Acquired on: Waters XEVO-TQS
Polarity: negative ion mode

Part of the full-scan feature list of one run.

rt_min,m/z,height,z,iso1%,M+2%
8.45,191.354,7.1e6,-,-,-
8.45,189.562,6.6e6,-,-,-
8.45,189.626,6.3e6,-,-,-
8.45,190.394,5.5e6,-,-,-
8.45,190.330,4.8e6,-,-,-
8.45,189.498,3.7e6,-,-,-
8.45,466.945,2.7e6,-,-,-
8.45,191.418,2.6e6,-,-,-
8.45,210.753,2.2e6,-,-,-
8.45,466.753,2.2e6,-,-,-
8.45,178.550,2.0e6,-,-,-
8.45,294.873,1.9e6,-,-,-
8.45,234.696,1.9e6,-,-,-
8.45,110.814,1.7e6,-,-,-
8.45,235.016,1.4e6,-,-,-
8.45,252.749,1.4e6,-,-,-
8.45,478.339,1.2e6,-,-,-
8.49,191.290,1.1e7,-,-,-
8.49,190.202,9.8e6,-,-,-
8.49,210.817,3.2e6,-,-,-
8.49,210.689,2.8e6,-,-,-
8.49,216.771,2.4e6,-,-,-
8.49,211.201,2.3e6,-,-,-
8.49,111.006,2.1e6,-,-,-
8.49,120.866,1.7e6,-,-,-
8.49,282.646,1.6e6,-,-,-
8.54,146.923,3.3e6,-,-,-
8.54,295.001,3.1e6,-,-,-
8.54,296.538,3.1e6,-,-,-
8.54,294.681,2.1e6,-,-,-
8.54,283.670,2.1e6,-,-,-
8.54,296.794,1.9e6,-,-,-
8.58,249.036,1.2e7,-,-,-
8.58,148.972,1.1e7,-,-,-
8.58,249.164,1.1e7,-,-,-
8.58,249.228,1.1e7,-,-,-
8.58,248.652,1.1e7,-,-,-
8.58,265.681,1.1e7,-,-,-
8.58,249.100,1.0e7,-,-,-
8.58,148.588,9.7e6,-,-,-
